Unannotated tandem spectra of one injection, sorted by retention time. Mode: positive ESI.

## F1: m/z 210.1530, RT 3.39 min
- SHORT, <10%: 81.044 81.050 84.082 91.055 93.072 95.063 95.080 105.074 109.089 110.059 119.087 122.089 122.104 125.071 133.101 135.089 135.121 136.124 147.123 149.140 150.115 150.131 164.092 193.137
- MEDIUM, 10-30%: 107.087 122.097 165.017
- TALL, >30%: 164.017

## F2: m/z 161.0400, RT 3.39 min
- SHORT, <10%: 92.053 93.072 103.055 105.069 106.045 106.074 107.074 115.064 117.032 118.055 119.037 121.089 129.075 130.073 131.069 132.086 133.077 146.070 147.100
- MEDIUM, 10-30%: 116.058 118.064 146.099 146.105 147.113
- TALL, >30%: 91.055 106.065 116.050 117.058

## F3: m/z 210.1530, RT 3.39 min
- SHORT, <10%: 81.043 81.072 83.048 84.083 105.068 105.074 107.065 107.086 109.089 110.061 119.094 120.082 136.023 164.097 167.074
- MEDIUM, 10-30%: 81.051 106.085 107.078 108.084 122.106 133.102 136.112 150.128 164.027 165.023 193.138
- TALL, >30%: 122.100 164.016

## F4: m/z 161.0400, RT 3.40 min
- SHORT, <10%: 77.038 89.041 103.045 105.072 116.058 117.052 117.077 118.076 119.066 119.083 127.058 128.059 132.060 132.091 134.064 134.093 141.076 146.107 147.108
- MEDIUM, 10-30%: 106.064 115.056 116.049 117.062 117.070 118.063 133.075 146.093
- TALL, >30%: 91.055

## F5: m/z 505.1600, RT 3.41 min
- MEDIUM, 10-30%: 86.094 115.042 156.072 172.105 227.037 237.086 254.135 263.114 279.095 295.094 342.238 344.228 348.120 349.087 392.139 410.690 419.175
- TALL, >30%: 174.074 184.083 215.152 255.064 255.087 312.055 325.217 343.128 343.217 442.301 445.281

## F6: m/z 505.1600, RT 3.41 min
- TALL, >30%: 134.077 147.056 165.128 173.102 191.072 199.154 231.118 233.175 265.154 292.185 301.106 307.233 317.154 318.120 326.215 343.126 343.219 343.229 363.226 368.256 377.206 387.266 389.110 444.234 457.134 461.216 462.280 505.164

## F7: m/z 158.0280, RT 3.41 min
- SHORT, <10%: 71.932 78.033 91.060 94.066 116.062 116.068 117.904 120.049 127.054 129.055 129.061 129.078 131.071 132.055 132.082 142.066 144.061
- MEDIUM, 10-30%: 77.040 112.074 115.062 117.060 128.051 131.051 131.080 143.072
- TALL, >30%: 89.040 103.057 130.065

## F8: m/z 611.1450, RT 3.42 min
- SHORT, <10%: 160.082 169.142 180.101 233.173 265.096 269.079 269.093 270.084 271.098 287.187 303.045 315.143 329.070 375.183 417.110 431.139 432.126 433.147 436.171 461.210 579.272 589.816 593.155 593.236 593.275
- MEDIUM, 10-30%: 288.059 449.114
- TALL, >30%: 287.056

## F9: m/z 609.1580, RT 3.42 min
- SHORT, <10%: 70.067 236.114 270.077 270.086 287.043 287.056 301.050 323.044 324.071 331.654 361.108 389.180 395.229 396.241 432.219 438.060 447.148 471.154 487.255 506.197 518.184 532.263 533.984 541.248 566.986
- MEDIUM, 10-30%: 432.140
- TALL, >30%: 269.081 431.136

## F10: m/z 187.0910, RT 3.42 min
- SHORT, <10%: 100.040 110.083 115.051 117.057 117.073 118.063 128.064 130.064 131.071 142.082 143.089 144.085 146.062 146.090 154.079 169.073 170.058 170.066 170.074 174.117
- MEDIUM, 10-30%: 94.056 115.058 116.071 145.087 159.109
- TALL, >30%: 91.054 91.059 109.077

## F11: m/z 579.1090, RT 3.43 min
- SHORT, <10%: 104.113 116.073 149.034 163.025 176.042 242.053 247.062 255.063 261.053 263.111 276.167 300.122 308.045 311.123 314.047 329.080 346.133 346.149 395.210 417.136 491.716 497.745 561.231
- MEDIUM, 10-30%: 241.057 347.125 418.085 507.263
- TALL, >30%: 417.076

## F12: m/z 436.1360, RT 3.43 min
- SHORT, <10%: 107.052 126.057 127.071 131.050 165.090 167.106 192.078 254.083 254.211 268.089 270.091 299.051 337.136 354.258 361.189 375.150 376.229 377.205 379.195 394.228 397.707 400.147 418.145 418.188 418.279 419.261
- MEDIUM, 10-30%: 275.113
- TALL, >30%: 274.106

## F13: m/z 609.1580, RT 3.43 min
- SHORT, <10%: 156.080 323.061 523.720
- MEDIUM, 10-30%: 115.093 223.109 269.074 270.089 285.109 323.074 387.159 417.050 432.152 433.143 447.134 447.150 461.705 490.235 494.279 505.255 509.204 532.213 583.127 591.286 592.190 592.280
- TALL, >30%: 269.085 431.134 432.138

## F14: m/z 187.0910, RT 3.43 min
- SHORT, <10%: 67.056 77.041 81.049 82.061 92.053 92.061 106.060 107.076 114.043 117.061 118.064 119.086 130.080 131.084 140.052 141.075 142.080 159.096 159.109 169.078 171.091 172.090 173.093
- MEDIUM, 10-30%: 109.084 142.067
- TALL, >30%: 91.056 109.076 115.054

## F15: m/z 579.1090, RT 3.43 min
- SHORT, <10%: 85.034 143.119 205.078 243.132 245.062 330.050 331.199 342.044 342.264 371.115 378.205 399.121 399.138 417.141 443.118 476.158 518.183 535.334 536.359 563.240 567.170 579.105
- MEDIUM, 10-30%: 241.057 333.139 418.109 447.178
- TALL, >30%: 417.077 418.087

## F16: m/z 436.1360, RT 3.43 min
- SHORT, <10%: 77.065 107.047 108.053 122.093 124.037 126.053 126.060 127.040 131.051 147.067 199.106 237.124 242.089 245.996 261.009 275.113 280.109 289.128 300.079 300.118 310.214 318.249 320.120 347.200 394.224 418.217 418.267
- TALL, >30%: 274.109

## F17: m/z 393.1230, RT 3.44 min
- SHORT, <10%: 95.087 120.084 129.111 140.029 180.100 187.080 191.054 194.115 204.093 217.090 222.124 230.104 241.089 253.183 257.114 258.106 272.114 287.109 301.116 303.158 331.133 357.112 393.123
- MEDIUM, 10-30%: 240.089 266.187 376.263
- TALL, >30%: 216.090 300.110

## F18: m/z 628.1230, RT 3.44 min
- SHORT, <10%: 116.018 162.035 182.089 204.094 259.051 289.053 289.083 308.101 321.054 430.189 446.651 556.775
- MEDIUM, 10-30%: 128.041 177.037 179.052 203.083 245.099 277.077 278.072 306.076 307.083 308.092 393.085 499.106
- TALL, >30%: 174.039 231.044 233.076 277.064

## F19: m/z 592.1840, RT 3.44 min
- SHORT, <10%: 176.089 221.084 308.097 320.206
- MEDIUM, 10-30%: 142.085 151.034 151.041 152.044 195.131 243.081 279.107 302.121 311.099 315.081 321.215 370.144 413.143 421.177 423.078 431.161 533.213 546.273 565.345
- TALL, >30%: 278.100 412.139 430.143 430.159 431.092

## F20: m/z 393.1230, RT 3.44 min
- SHORT, <10%: 130.052 140.043 161.040 172.076 186.104 204.070 204.089 217.085 230.103 241.098 246.097 246.109 268.083 272.115 301.112 301.132 315.121 350.106 350.191 361.124 376.176 376.251 376.267 377.209
- MEDIUM, 10-30%: 266.183
- TALL, >30%: 216.089 240.087 300.110

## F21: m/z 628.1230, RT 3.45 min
- MEDIUM, 10-30%: 108.051 129.108 177.035 179.044 179.055 185.090 187.064 203.080 245.096 259.052 261.077 288.066 304.046 306.070 308.083 308.116 321.054 379.052 382.715 402.156 403.180 514.310 583.219 611.303
- TALL, >30%: 174.038 231.048 233.072 277.066

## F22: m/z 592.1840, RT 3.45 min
- SHORT, <10%: 147.043 221.086 243.138 269.131 514.225
- MEDIUM, 10-30%: 147.052 218.151 231.098 236.102 241.074 271.066 278.116 424.770 430.135 431.156 459.108 462.213 481.246 499.247 532.219 543.187 575.171 575.210
- TALL, >30%: 151.037 278.104 412.139 430.154 431.093

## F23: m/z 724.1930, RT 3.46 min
- SHORT, <10%: 271.084 288.033 288.047 297.211 306.077 308.086 347.124 388.154 402.113 450.095 487.113 492.165 563.151 706.387 708.210 708.371
- MEDIUM, 10-30%: 166.014 177.046 434.101 434.116 562.156 586.317 595.169 596.163
- TALL, >30%: 287.041 433.110 449.095 595.149

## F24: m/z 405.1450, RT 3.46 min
- TALL, >30%: 61.041 100.123 107.068 137.038 138.051 153.069 174.076 174.089 192.114 193.136 194.073 201.010 238.082 244.077 245.122 255.066 262.130 270.164 273.131 275.072 277.125 310.140 332.092 335.097 343.165 348.169 361.145 369.152

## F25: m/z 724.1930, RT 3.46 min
- SHORT, <10%: 316.187 333.114 562.238
- MEDIUM, 10-30%: 166.110 239.126 257.099 450.089 487.148 534.290 562.167 564.668 566.839 587.276 587.746 595.173 596.179 649.164 664.043 707.171 707.214 724.200
- TALL, >30%: 287.039 433.100 433.119 434.121 449.098 562.149 595.153

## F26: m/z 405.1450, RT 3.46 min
- MEDIUM, 10-30%: 112.037 146.057 174.128 211.134 223.095 229.094 230.081 240.081 264.125 271.082 297.068 299.034 360.123 389.220
- TALL, >30%: 84.055 114.060 220.153 222.088 230.054 246.146 270.111 273.130 290.184 301.116 308.127 323.178 328.058 363.158

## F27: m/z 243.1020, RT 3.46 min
- SHORT, <10%: 143.060 187.083
- MEDIUM, 10-30%: 81.071 83.051 86.093 91.058 107.051 125.066 125.099 132.106 135.085 141.069 144.062 144.070 154.118 157.052 169.068 172.130 182.086 184.085 188.080 197.062 197.158 198.076 228.125
- TALL, >30%: 84.046 86.099 215.075

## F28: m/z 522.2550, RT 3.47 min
- MEDIUM, 10-30%: 102.060 215.122 220.070 235.099 241.139 311.184 354.216 362.123 373.044 390.169 410.151 415.183 416.280 427.121 441.126 443.121 444.252 445.257 487.211 495.261 504.306
- TALL, >30%: 155.058 277.115 351.137 360.054 407.083 465.009 522.249

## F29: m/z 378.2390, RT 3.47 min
- SHORT, <10%: 91.056 175.074 183.056 221.129 232.120 243.077 267.112 269.060 289.199 291.130 298.128 304.197 318.108 320.125 323.106 361.275
- MEDIUM, 10-30%: 153.104 190.129 245.082 255.052 258.181 272.149 319.117 342.254 343.239 361.263
- TALL, >30%: 255.038 360.266

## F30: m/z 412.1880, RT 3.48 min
- MEDIUM, 10-30%: 81.081 85.026 86.096 107.093 121.102 127.131 154.052 162.069 234.116 255.069 255.115 278.149 280.095 364.096 384.213 387.435
- TALL, >30%: 97.033 104.106 104.112 115.043 127.037 133.050 163.065 164.076 184.076 259.087 394.224 395.202

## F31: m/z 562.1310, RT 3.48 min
- MEDIUM, 10-30%: 76.027 86.101 136.080 150.056 172.074 186.083 203.089 208.146 256.067 282.089 289.105 308.090 309.111 316.147 325.195 400.107 423.669 443.209 444.137 458.173 478.668 500.215 503.250 510.297 524.231 526.157
- TALL, >30%: 179.049 255.066

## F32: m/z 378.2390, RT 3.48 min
- SHORT, <10%: 109.101 120.082 140.113 155.117 158.036 169.142 172.145 203.092 214.124 229.115 244.163 247.197 255.070 256.035 272.164 289.193 291.139 317.269 319.110 343.239 360.058 361.043 371.436 378.243
- MEDIUM, 10-30%: 361.264
- TALL, >30%: 255.040 319.123 360.266

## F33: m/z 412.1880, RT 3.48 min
- MEDIUM, 10-30%: 71.079 71.092 73.032 109.032 122.053 165.094 178.118 180.075 246.145 321.160 334.128 334.153 335.111 399.279
- TALL, >30%: 85.036 97.036 104.110 126.056 127.040 145.047 145.057 169.065 179.062 184.072 197.106 257.198 278.151 394.189

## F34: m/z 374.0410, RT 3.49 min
- SHORT, <10%: 86.993 104.108 114.097 120.010 132.013 136.038 149.024 160.039 160.046 187.084 194.025 216.074 239.072 241.059 244.065 244.075 253.062 254.068 255.067 272.225 328.075
- MEDIUM, 10-30%: 218.028 253.050 254.057 264.033 270.078
- TALL, >30%: 215.071 243.066

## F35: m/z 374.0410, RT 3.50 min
- SHORT, <10%: 91.055 115.094 130.046 132.010 136.039 136.047 149.029 160.035 216.071 218.019 240.030 244.058 244.072 254.051 254.209 255.065 255.091 264.050 265.055 287.034 328.076
- MEDIUM, 10-30%: 218.028 253.051 254.063 264.033 270.075
- TALL, >30%: 215.071 243.066

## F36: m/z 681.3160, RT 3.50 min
- TALL, >30%: 129.102 173.100 184.099 185.054 230.082 231.085 259.090 271.063 272.171 282.169 297.123 337.776 345.030 352.196 448.163 504.304 516.108 578.975 647.152 659.297 663.286 664.149 664.212 664.282 665.261 665.321 672.292 681.319

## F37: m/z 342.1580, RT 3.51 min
- SHORT, <10%: 81.072 105.068 156.066 266.139 280.230 307.179
- MEDIUM, 10-30%: 86.062 97.081 102.079 114.054 159.071 191.077 193.119 233.163 249.066 254.190 267.120 278.217 294.016 296.179 296.191 297.046 315.208 324.125
- TALL, >30%: 260.162 278.174 307.206 325.214

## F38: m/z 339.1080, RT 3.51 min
- SHORT, <10%: 107.052 128.982 139.007 147.049 149.017 166.098 173.059 188.068 218.127 222.106 223.144 236.081 257.100 258.148 294.067 295.028 311.108
- MEDIUM, 10-30%: 110.071 136.085 137.090 165.073 207.063 237.063 294.095 307.109
- TALL, >30%: 150.093 323.106 324.114

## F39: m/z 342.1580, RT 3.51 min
- SHORT, <10%: 86.066 96.048 110.061 111.088 114.053 114.060 120.083 125.099 126.095 157.066 199.183 202.080 223.102 225.134 226.084 241.112 245.107 251.176 260.182 278.167 289.198 314.197
- MEDIUM, 10-30%: 260.167 278.181 296.188 307.199 307.209
- TALL, >30%: 325.215

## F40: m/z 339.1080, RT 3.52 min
- SHORT, <10%: 136.037 147.110
- MEDIUM, 10-30%: 110.073 120.082 121.043 133.109 136.085 136.091 149.023 150.089 150.101 151.160 191.111 207.066 207.083 236.098 237.138 251.102 251.124 271.145 286.117 297.138 304.192 322.081 322.200 329.105
- TALL, >30%: 323.104 324.110

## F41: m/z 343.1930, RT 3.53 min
- SHORT, <10%: 97.046 100.083 100.115 123.085 131.091 154.081 156.052 174.118 181.069 187.062 187.129 190.051 212.103 220.092 222.155 225.116 232.052 249.164 255.073 271.092 284.079 288.094 325.182
- MEDIUM, 10-30%: 151.082 233.166 307.201 326.211
- TALL, >30%: 325.215

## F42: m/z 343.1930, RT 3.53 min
- MEDIUM, 10-30%: 87.005 97.044 98.104 125.095 138.094 142.129 147.045 151.089 188.073 192.103 212.044 233.161 233.176 236.162 245.115 250.109 256.136 262.105 279.194 284.093 290.216 296.064 308.200 312.081 326.208
- TALL, >30%: 251.175 307.200 325.216

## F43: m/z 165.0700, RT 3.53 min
- SHORT, <10%: 65.041 84.046 91.048 96.079 121.097 127.053 136.109
- MEDIUM, 10-30%: 77.039 91.055 103.056 107.047 107.053 108.071 109.068 115.061 118.898 119.047 119.053 120.074 120.085 122.092 135.107 136.083 136.097 137.088 163.047
- TALL, >30%: 135.091 165.070

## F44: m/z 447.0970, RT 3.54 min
- SHORT, <10%: 142.086 151.121 254.057 255.072 284.105 286.140 322.374 389.189
- MEDIUM, 10-30%: 147.046 270.082
- TALL, >30%: 269.081

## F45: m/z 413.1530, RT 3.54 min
- TALL, >30%: 91.072 100.124 104.117 109.071 114.095 133.106 150.094 184.076 191.068 214.116 216.112 227.045 236.141 249.970 251.129 252.130 278.096 285.071 323.100 326.084 341.114 341.139 350.162 371.230 377.156 395.127 395.233 396.204

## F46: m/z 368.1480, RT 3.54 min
- MEDIUM, 10-30%: 95.023 98.097 120.090 121.068 136.077 149.025 168.073 184.077 207.113 218.130 234.123 238.080 272.096 279.113 294.177 296.141 298.044 309.216 350.135 350.174 350.192 351.160 351.178 351.231 368.150
- TALL, >30%: 196.141 255.097 308.229

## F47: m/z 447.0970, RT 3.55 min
- SHORT, <10%: 86.097 114.073 142.089 143.090 165.060 171.111 203.040 208.052 219.034 220.063 230.125 237.085 241.065 241.081 259.054 277.072 301.049 313.164 360.163 406.184
- MEDIUM, 10-30%: 147.041 147.051 220.051 269.095 270.078 285.101 389.226
- TALL, >30%: 269.080

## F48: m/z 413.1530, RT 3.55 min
- TALL, >30%: 70.066 84.081 104.113 151.094 160.123 182.000 182.115 184.075 187.112 192.068 217.068 242.052 252.069 281.087 286.182 287.083 303.189 323.196 338.122 341.109 349.173 353.180 377.171 395.077 395.167 395.192 396.234 404.169

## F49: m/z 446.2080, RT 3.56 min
- SHORT, <10%: 70.064 91.056 98.064 139.085 143.095 183.077 184.066 187.052 202.101 202.110 202.121 254.054 255.044 255.056 285.142 295.057 312.168 328.137 376.155 381.024 404.247 410.264 411.274 446.207
- MEDIUM, 10-30%: 190.126 269.085 346.155
- TALL, >30%: 142.087

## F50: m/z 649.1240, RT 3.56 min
- MEDIUM, 10-30%: 132.050 199.184 215.102 245.076 261.129 267.178 296.126 299.996 336.144 344.198 345.155 348.107 390.164 391.080 391.204 417.188 424.098 437.242 529.235 560.055 575.692 587.214 601.248 604.266 631.242 632.192
- TALL, >30%: 347.101 619.052

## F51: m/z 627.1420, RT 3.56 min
- SHORT, <10%: 85.026 134.054 145.051 156.138 163.057 163.068 244.143 263.099 274.111 304.053 304.065 365.152 378.680 384.756 394.279 396.268 401.221 413.137 423.730 438.127 463.294 467.057 471.066 597.158 610.166 617.904 622.992
- TALL, >30%: 303.052

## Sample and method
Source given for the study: cover crops
Preparation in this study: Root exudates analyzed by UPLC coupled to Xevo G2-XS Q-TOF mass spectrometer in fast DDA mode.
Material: root exudate
Dataset: CoverCrop RootExudates LCMS/MS DDA
Keywords: cover crops
MassIVE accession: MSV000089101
